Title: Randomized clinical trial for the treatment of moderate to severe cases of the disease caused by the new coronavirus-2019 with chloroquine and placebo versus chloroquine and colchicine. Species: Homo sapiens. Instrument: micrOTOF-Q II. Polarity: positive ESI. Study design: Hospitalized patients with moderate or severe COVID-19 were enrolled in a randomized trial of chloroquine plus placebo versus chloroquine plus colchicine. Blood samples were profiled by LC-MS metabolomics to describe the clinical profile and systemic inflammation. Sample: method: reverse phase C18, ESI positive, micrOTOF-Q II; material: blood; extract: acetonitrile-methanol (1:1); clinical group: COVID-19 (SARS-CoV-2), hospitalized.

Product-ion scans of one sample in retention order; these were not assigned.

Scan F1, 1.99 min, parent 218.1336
strong (>30%): 97.0710 99.0880
medium (5-30%): 98.0786 100.0907 106.0612 117.0488 118.0641 125.0564 128.0465 132.0828 159.0882
weak (<5%): 104.0535 129.0517 130.0623

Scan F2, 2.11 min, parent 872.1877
strong (>30%): 293.0944 422.2169
medium (5-30%): 102.0530 366.1501 423.2310 444.6683 454.1521 582.1125 582.5330 583.0871 584.2365 635.5678 657.2358 658.2732

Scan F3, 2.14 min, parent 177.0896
strong (>30%): 102.0536
medium (5-30%): 69.1968 114.0968
weak (<5%): 102.3453 104.6198

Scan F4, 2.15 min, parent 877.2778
strong (>30%): 293.0987 294.0977
medium (5-30%): 111.0004 132.0727 160.0701 293.6928 296.8848 438.0100 527.2319 586.2081 863.4974
weak (<5%): 293.9551 294.3429 347.3523

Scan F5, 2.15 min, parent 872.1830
strong (>30%): 293.0964 422.2188
medium (5-30%): 126.0420 132.0706 292.1161 566.2357 580.1127 581.1083 581.3743 582.1286 584.2541 638.3644 657.2424 659.2144

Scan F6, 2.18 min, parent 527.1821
strong (>30%): 102.0498 132.0607 293.0922
medium (5-30%): 69.0346 103.0558 111.0999 114.0630 122.1043 160.0635 295.1085 302.0090 302.0993 345.9967 351.0068

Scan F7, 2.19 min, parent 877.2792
strong (>30%): 293.0956 294.0977
medium (5-30%): 295.1468 417.9305 518.1770 589.1600 702.9868 835.2590
weak (<5%): 101.9686 157.1066 292.9723 294.7368 297.2799 580.0963

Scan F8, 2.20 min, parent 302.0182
strong (>30%): 102.0840 124.0741 128.0141
medium (5-30%): 256.1268

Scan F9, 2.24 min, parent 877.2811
strong (>30%): 293.0937 294.0922
medium (5-30%): 160.0596 281.8576 295.1066 315.0832 470.1635 586.2499 595.9545 693.2138 701.0984
weak (<5%): 293.3113 297.0488 308.0343

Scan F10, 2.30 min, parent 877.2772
strong (>30%): 293.0948 294.1113 295.0993
medium (5-30%): 114.0294 292.9019 293.8927 296.0619 345.8777 528.2109 609.2677 708.8329 847.3465
weak (<5%): 504.3023 793.2112

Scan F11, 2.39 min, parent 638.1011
strong (>30%): 293.0969
medium (5-30%): 132.0645 294.0979
weak (<5%): 114.0519 160.0606 295.0928 296.0909 346.0130 347.0225

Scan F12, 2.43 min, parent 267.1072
strong (>30%): 103.0338
medium (5-30%): 99.0379 100.0163 104.0365 104.0722 112.0516 121.0830 137.0084
weak (<5%): 78.9908 94.9539 102.9238 103.8824 104.1439 112.8824

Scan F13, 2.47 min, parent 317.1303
strong (>30%): 100.0182 111.0309 294.0962 315.0803
medium (5-30%): 94.0684 100.0944 102.0298 122.1044 124.9973 246.0762 257.0822 275.0425 296.1065 297.0764

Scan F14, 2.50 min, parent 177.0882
strong (>30%): 102.0507
medium (5-30%): 103.0530 104.0273 132.0640

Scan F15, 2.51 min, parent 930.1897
strong (>30%): 293.0956 639.1083
medium (5-30%): 261.0337 294.0962 295.0932 349.0128 633.2341 637.0989 638.0977 640.1219 641.1091 716.2491 805.5754 860.2697

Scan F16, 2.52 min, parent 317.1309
strong (>30%): 94.0611 100.0143 114.0318 275.0528 294.0947 315.0768
medium (5-30%): 99.0219 109.0708 111.0531 120.0778 121.0492 122.0589 295.0983 296.0946

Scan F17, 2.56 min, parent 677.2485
strong (>30%): 415.1461 633.2546 634.2546
medium (5-30%): 122.0625 294.0909 380.1257 441.1528 635.2449 636.2497
weak (<5%): 94.0633 416.1415 417.1605 459.1724 634.4335

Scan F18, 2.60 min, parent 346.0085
strong (>30%): 112.0967 258.0295 302.0163
medium (5-30%): 97.0729 99.0884 110.0851 111.0892 116.9844 123.0592 134.0029 275.0514 294.0796 301.0143 303.0205

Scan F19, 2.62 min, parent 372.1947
strong (>30%): 372.1922
medium (5-30%): 93.0506 94.0569 100.0195 101.0628 102.0310 107.0774 110.0773 114.0434 120.0787 121.0829 122.0602 126.0360 154.0871

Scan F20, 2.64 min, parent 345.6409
strong (>30%): 112.0948 302.0161
medium (5-30%): 94.0596 95.0612 97.0687 101.0687 111.0867 116.0857 164.9668 256.0409 258.0307 300.0353 303.0308 321.0819

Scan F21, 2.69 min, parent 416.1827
strong (>30%): 94.0607 102.0353 122.0575 126.0354 154.0824 372.1960
medium (5-30%): 99.0191 100.0183 111.0246 114.0349 119.0703 120.0775 121.0651 175.0894

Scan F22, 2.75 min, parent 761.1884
strong (>30%): 372.1922
medium (5-30%): 102.0368 122.0585 293.0973 373.2019 374.1932 416.1909 717.1829 761.1838
weak (<5%): 126.0367 327.1349 374.3664 715.2297 718.2185

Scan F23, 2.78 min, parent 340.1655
strong (>30%): 101.0606 102.0334 111.0209 120.0720 126.0771 245.0813 275.0439 294.0824 340.1630
medium (5-30%): 96.0799 114.0426 122.0579 182.0797 247.0873

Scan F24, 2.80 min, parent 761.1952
strong (>30%): 293.0965 372.1941
medium (5-30%): 102.0363 116.0432 122.0573 160.0599 340.1572 373.2012 374.1918 384.1571 416.1831 717.2010 761.1840
weak (<5%): 375.1952

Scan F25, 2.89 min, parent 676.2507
strong (>30%): 384.1559
medium (5-30%): 114.0347 293.0949 340.1661 385.1592 386.1550
weak (<5%): 100.0139 141.1008 298.1233 341.1703 387.1638

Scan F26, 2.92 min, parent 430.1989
strong (>30%): 94.0589 121.0481 289.0980 292.1132 302.0627 317.0588 337.0186 430.1928
medium (5-30%): 99.0285 102.0337 357.1630 358.1665 367.0973 375.9817

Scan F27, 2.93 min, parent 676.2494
strong (>30%): 384.1589
medium (5-30%): 114.0372 340.1662 385.1600 386.1525
weak (<5%): 100.0179 101.0689 141.0963 293.0981 298.1213 633.2511

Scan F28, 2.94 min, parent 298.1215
strong (>30%): 103.0365 283.1758
medium (5-30%): 89.0585 131.0628 133.0856 254.1266
weak (<5%): 91.8618 100.9902 111.0341 265.0144 282.9285

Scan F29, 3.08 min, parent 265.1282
strong (>30%): 91.0459 103.0391
medium (5-30%): 106.0451 111.0462 118.0591 130.0635 136.0738 140.0413 147.1104

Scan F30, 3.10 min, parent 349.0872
strong (>30%): 349.0869
weak (<5%): 94.0610 95.0653 97.0195 98.0719 100.0142 112.0978 114.0253 124.0717 175.0959 296.1609 303.0066 305.0219 307.0531

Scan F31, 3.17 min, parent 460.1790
strong (>30%): 104.0475 329.0941 346.0008
medium (5-30%): 94.0451 95.0530 96.0732 98.9896 122.0314 154.0634 171.0525 300.0122 302.0073 344.7716 384.6643

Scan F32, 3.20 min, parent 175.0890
strong (>30%): 102.0455
medium (5-30%): 98.0779 102.9054 103.0307 104.0278 106.0600 107.0672 117.1198
weak (<5%): 105.9277

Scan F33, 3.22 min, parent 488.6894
strong (>30%): 104.0460
medium (5-30%): 94.0629 95.0622 119.0542 122.0539 246.1305
weak (<5%): 105.0490 146.0632 147.0972 229.1280 336.1152 343.1451 346.0172 400.0546

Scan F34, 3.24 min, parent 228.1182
strong (>30%): 104.0503
medium (5-30%): 91.0331 96.0746 105.0515 106.0467 109.0845 115.0509 117.0588 118.0563 120.0723 130.0228 144.0784 145.0860 158.0928

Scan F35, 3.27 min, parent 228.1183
strong (>30%): 104.0457
medium (5-30%): 93.0495 94.0522 101.0341 103.0499 117.0555 118.0511 136.0793 144.0659 159.0866
weak (<5%): 93.9686 118.1295 122.0854

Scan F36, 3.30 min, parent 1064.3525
strong (>30%): 976.3743 977.3672
medium (5-30%): 122.0606 412.0927 419.0978 637.2192 723.2433 758.2681 978.3694 979.3677 980.3713 1020.3646 1021.3670
weak (<5%): 293.0954

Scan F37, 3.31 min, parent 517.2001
strong (>30%): 327.1981
medium (5-30%): 344.1810 368.1334
weak (<5%): 100.0148 101.0682 102.0487 110.0551 133.0798 140.0131 284.0938 286.1515 329.1183 341.1790 401.4621

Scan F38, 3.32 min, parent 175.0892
strong (>30%): 102.0391
medium (5-30%): 85.0062 91.8644 95.1096 98.0888 104.0140 115.9405

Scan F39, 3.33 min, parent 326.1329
strong (>30%): 103.0350 281.1166 284.1370 285.1277
medium (5-30%): 96.0318 105.0517 125.0583 136.0335 140.0733 265.1332 268.1605 282.1543 308.1366 320.0908

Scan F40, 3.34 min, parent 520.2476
strong (>30%): 327.2012
medium (5-30%): 328.2047 344.1832 345.1807 368.1348
weak (<5%): 95.0062 100.0186 102.0351 133.0857 283.1699 329.1977 369.1400 370.1393

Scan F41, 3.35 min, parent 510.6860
strong (>30%): 94.0526 100.0156 102.0406 265.1586 268.1120 269.1599 279.0834 350.0755 362.0893 376.0805 409.0618 448.2252 480.1303 481.2268

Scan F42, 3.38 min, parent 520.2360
strong (>30%): 327.2021 344.1853
medium (5-30%): 137.0600 151.0688 313.1468 328.2045 345.1861 368.1351
weak (<5%): 102.0502 143.0461 267.1015 282.1275 298.1048 301.1293

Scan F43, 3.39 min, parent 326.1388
strong (>30%): 103.0352 281.1189 284.1491
medium (5-30%): 106.0578 111.0429 125.0598 130.0618 153.0834 177.0805 264.1592 282.1215 285.1391 308.1433 309.1393

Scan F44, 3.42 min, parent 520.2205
strong (>30%): 344.1857 520.2167
medium (5-30%): 137.0598 327.1965 345.1881
weak (<5%): 122.0509 158.0695 267.0996 283.1072 298.1159 301.1469 313.1455 328.2024 346.0096

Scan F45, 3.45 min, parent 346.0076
strong (>30%): 112.1009 302.0191 327.1975
medium (5-30%): 97.0732 98.0742 99.0884 111.0860 258.0266 260.0113 268.1016 283.1620 303.0202 309.1844 328.2105

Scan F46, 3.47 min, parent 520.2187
strong (>30%): 344.1830 520.2130
medium (5-30%): 345.1858 368.1327
weak (<5%): 103.0521 115.0528 137.0549 143.0590 151.0690 283.1266 327.1990 328.2054 346.1967 369.1325

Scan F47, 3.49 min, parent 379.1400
strong (>30%): 97.0731 100.0250 102.0337 104.0469 106.0691 120.0775 129.0403 138.0501 141.0691 296.1622 302.1463 306.1046 364.1113 376.1061

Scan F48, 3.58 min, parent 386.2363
strong (>30%): 341.1822
medium (5-30%): 103.0389 110.0560 133.0845 147.0593 150.0472 295.1870 296.1745 309.0835 314.1820 323.1615 342.1795 378.1060 386.2386

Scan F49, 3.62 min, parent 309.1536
strong (>30%): 111.0423 268.1090 270.1231
medium (5-30%): 98.0461 103.0338 114.8665 118.0719 125.0436 129.0536 148.0754 181.0498 267.1280 269.1153 280.0994

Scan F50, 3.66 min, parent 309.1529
strong (>30%): 111.0450 268.1140 270.1268
medium (5-30%): 99.0418 103.0409 110.0391 118.0647 123.0951 124.0532 125.0628 126.0609 131.0570 137.0547 191.0894

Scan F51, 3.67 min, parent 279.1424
strong (>30%): 102.0298 121.0167 173.0604
medium (5-30%): 131.1259

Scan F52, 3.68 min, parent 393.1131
strong (>30%): 393.1138
weak (<5%): 100.0139 102.0281 108.0818 113.0304 127.0427 129.0977 154.0299 155.0793 160.0467 164.0833 253.3143 279.1185 284.1639

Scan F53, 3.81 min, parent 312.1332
strong (>30%): 270.1247
medium (5-30%): 111.0478 117.0579 124.0559 137.0551 139.0687 271.1243 312.1294
weak (<5%): 110.0475 112.0510 125.0559 138.0590 148.0558 267.1395

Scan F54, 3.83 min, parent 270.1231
strong (>30%): 99.0426 111.0480 126.0464 136.0772 140.0237
medium (5-30%): 91.0595 94.0596 96.0396 117.0686 118.0667 134.9811 143.0319 153.0886 254.1049

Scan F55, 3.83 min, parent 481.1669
strong (>30%): 101.0640 106.0585 131.0774 262.1133 280.1077 289.1171 294.1105 317.9361 330.1516 384.0539 394.9976 420.0334
medium (5-30%): 110.0764 262.0260

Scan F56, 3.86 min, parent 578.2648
strong (>30%): 385.2038
medium (5-30%): 103.0377 312.1295 367.1939 386.2050 578.2632
weak (<5%): 270.1268 313.1288 339.2000

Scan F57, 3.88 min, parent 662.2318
strong (>30%): 293.0967
medium (5-30%): 132.0617 294.1000
weak (<5%): 114.0556 370.1474

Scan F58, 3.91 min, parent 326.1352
strong (>30%): 284.1104
medium (5-30%): 103.0402 126.0539 137.0606 139.0637 148.0506 151.0666 281.1161 285.1193 294.1266 308.1384 311.1247 324.1241
weak (<5%): 282.1450

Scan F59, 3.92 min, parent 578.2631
strong (>30%): 385.2068 578.2629
medium (5-30%): 103.0364 270.1164 312.1350 339.1991 386.2034 387.2113
weak (<5%): 102.0516 297.1672 313.1331 324.1633 386.0894 526.2451

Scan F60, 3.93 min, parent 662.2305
strong (>30%): 293.0968
medium (5-30%): 132.0674 294.0971
weak (<5%): 102.0531 114.0531 160.0613 295.1000

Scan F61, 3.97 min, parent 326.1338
strong (>30%): 284.1081
medium (5-30%): 111.0617 124.0505 133.0730 139.0633 163.0619 280.1090 281.1120 285.1120 294.1186 295.1206 324.1280
weak (<5%): 282.1216 312.1269

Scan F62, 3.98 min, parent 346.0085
strong (>30%): 97.0735 112.1013 258.0354 302.0260
medium (5-30%): 84.9524 99.0850 111.0851 116.9874 157.0088 259.0399 285.0995 303.0312 327.1920 344.0268

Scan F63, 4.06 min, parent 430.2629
strong (>30%): 103.0346 385.2057 430.2643
medium (5-30%): 133.0882 279.1499 295.1690 308.0895 327.1953 339.2038 341.1704 349.0157 357.2113 367.2245 386.2180

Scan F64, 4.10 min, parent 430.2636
strong (>30%): 103.0308 385.1974
medium (5-30%): 105.0402 106.0592 115.0818 120.0521 133.0795 147.0644 283.1765 297.1436 323.1700 324.1587 339.2084 386.2457

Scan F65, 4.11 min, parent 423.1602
strong (>30%): 421.1639 423.1620
medium (5-30%): 363.1602
weak (<5%): 364.1651

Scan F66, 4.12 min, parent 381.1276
strong (>30%): 381.1296
medium (5-30%): 94.0566 335.1064 345.9950 363.0078 372.1818 379.1202
weak (<5%): 106.0575 246.0353 258.0191 271.9548 296.1956 302.0207 358.1642

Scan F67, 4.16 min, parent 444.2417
strong (>30%): 103.0356 353.1802 399.1768 444.2408
medium (5-30%): 279.1467 295.1622 296.2146 302.0137 323.1668 324.1839
weak (<5%): 104.0373 295.3009 349.9355 400.1879

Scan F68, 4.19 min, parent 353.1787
strong (>30%): 103.0405
medium (5-30%): 95.0619 100.0155 106.0642 108.9814 109.0433 291.0453 293.0266 295.7690 314.0909 319.0693 329.3302 329.9345 351.0087

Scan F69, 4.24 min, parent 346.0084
strong (>30%): 112.0951 302.0181
medium (5-30%): 95.0587 97.0719 111.0895 113.0977 113.9628 114.9827 126.0298 258.0295 283.1624 303.0284 344.1132 346.0064

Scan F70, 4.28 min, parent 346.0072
strong (>30%): 99.0872 112.0959 302.0217
medium (5-30%): 97.0699 99.9622 100.9524 111.0887 113.0186 116.9460 128.9968 258.0382 300.6927 303.0208 344.0843

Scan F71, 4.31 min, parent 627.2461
strong (>30%): 451.2089 627.2487
medium (5-30%): 279.0488 294.9665 302.0126 346.0168 385.2517 393.2036 394.2061 406.1344 431.2210 434.9742 452.2324 587.3762

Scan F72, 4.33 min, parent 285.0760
strong (>30%): 285.0764
medium (5-30%): 91.0465 117.0576 119.0709 125.0069 257.0797
weak (<5%): 91.1057 104.0490 111.0377 115.0054 139.0003 151.0190 154.0367 266.2915

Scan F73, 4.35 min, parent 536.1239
strong (>30%): 536.1177
medium (5-30%): 123.0199 269.0286 297.0628 299.0518 315.0788 317.0712 324.0635 342.0863 343.0684 345.0591 360.0861 518.0970 534.1954

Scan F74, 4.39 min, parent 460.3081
strong (>30%): 415.2502 460.3078
medium (5-30%): 133.0832 283.1740 302.0323 327.2116 343.0095 346.0081 397.2398 416.2473
weak (<5%): 265.1553 303.0143 371.2301 417.2312

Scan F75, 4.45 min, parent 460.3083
strong (>30%): 415.2508 460.3023
medium (5-30%): 133.0800 302.0327 327.1994 346.0027 371.2306 416.2521
weak (<5%): 106.0752 347.0076 371.9307 414.8949 417.2497 421.0745

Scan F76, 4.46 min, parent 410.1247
strong (>30%): 258.0404 313.1416 330.1702 410.1212
medium (5-30%): 115.0526 116.0585 143.0459 151.0795 163.0567 178.0833 259.0435 260.0436 314.1371 331.1702

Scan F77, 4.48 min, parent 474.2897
strong (>30%): 103.0359 429.2327 430.2375 474.2917
medium (5-30%): 104.0355 133.0847 297.1664 341.1736 371.2208 383.2226 385.1902 411.2245
weak (<5%): 370.1359 415.2357

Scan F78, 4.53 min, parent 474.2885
strong (>30%): 103.0378 429.2273 474.2864
medium (5-30%): 295.1661 383.2395 384.2422 385.1958 431.2325
weak (<5%): 100.0162 133.0894 272.0409 335.7543 430.2281 430.3685

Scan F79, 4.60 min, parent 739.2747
strong (>30%): 370.1390
medium (5-30%): 282.1196 328.1247 329.1219 371.1423 392.1172
weak (<5%): 252.1143 267.1099 273.0821 274.0854 369.1299 372.1450

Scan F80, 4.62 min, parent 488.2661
strong (>30%): 103.0361 397.2033 443.2031 488.2679
medium (5-30%): 279.1335 323.1734 339.2054 341.1820 342.1831 398.2030 444.2175
weak (<5%): 317.0320 370.1402 445.2459

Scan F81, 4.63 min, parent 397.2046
strong (>30%): 103.0379 148.1017 302.0966 316.1071
medium (5-30%): 100.0839 265.1105 302.0044 308.9875 317.0528 333.1403 338.1438 346.0430 381.9686 395.1412

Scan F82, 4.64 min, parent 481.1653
strong (>30%): 481.1660
medium (5-30%): 106.0634 324.1376 350.1176
weak (<5%): 107.0628 118.0611 128.0481 294.1187 307.1064 325.1431 326.1321 351.1207 352.1152 423.1718

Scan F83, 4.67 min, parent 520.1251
strong (>30%): 520.1254
medium (5-30%): 109.0460 297.0564 299.0626 309.0523 326.0880 327.0670 328.0765 329.0782 344.0936 345.0831 346.1129 503.0937
weak (<5%): 310.0711

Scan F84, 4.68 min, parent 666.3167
strong (>30%): 473.2580 666.3107
medium (5-30%): 103.0356 323.1672 327.2325 367.1911 370.1463 371.1329 411.2318 474.2647 475.2555 577.8798 646.4290
weak (<5%): 428.2422

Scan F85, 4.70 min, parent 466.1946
strong (>30%): 466.1931
medium (5-30%): 349.1873 407.1839
weak (<5%): 110.0697 113.1023 124.0738 291.2366 336.0309 338.4048 351.0085 363.0723 370.1683 375.7242 446.2189

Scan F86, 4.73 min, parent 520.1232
strong (>30%): 345.0804 346.1095 520.1289
medium (5-30%): 109.0415 123.0679 274.0905 297.0589 309.0557 324.0804 326.0803 327.0648 344.0960 344.1719 503.0834

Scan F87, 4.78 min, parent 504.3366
strong (>30%): 459.2752 504.3379
medium (5-30%): 133.0833 327.1931 371.2281 415.2559 460.2836
weak (<5%): 102.0399 265.1638 309.1866 321.8266 353.2057 354.2228 382.1988

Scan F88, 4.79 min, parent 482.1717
strong (>30%): 106.0625 324.1354
medium (5-30%): 114.0352 307.1104 325.1408 326.1407 350.1324 351.1194 385.2005
weak (<5%): 118.0561 137.0568 394.0798

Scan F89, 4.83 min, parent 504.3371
strong (>30%): 459.2871 504.3412
medium (5-30%): 256.1169 283.0216 291.0881 326.0838 327.2026 342.1056 353.2007 363.9469 393.9463 415.2499 428.1997 460.2733

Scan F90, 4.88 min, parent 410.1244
strong (>30%): 313.1440 330.1673 410.1245
medium (5-30%): 137.0589 281.1111 282.1242 314.1413 331.1709 393.0855
weak (<5%): 122.0367 298.1289 299.1298 378.0781 394.1035

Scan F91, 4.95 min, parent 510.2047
strong (>30%): 99.0873 106.0631 324.1349
medium (5-30%): 100.0733 115.0841 117.0987 276.1317 279.1167 307.1091 325.1407 350.1159 393.2083 438.2209 451.2132
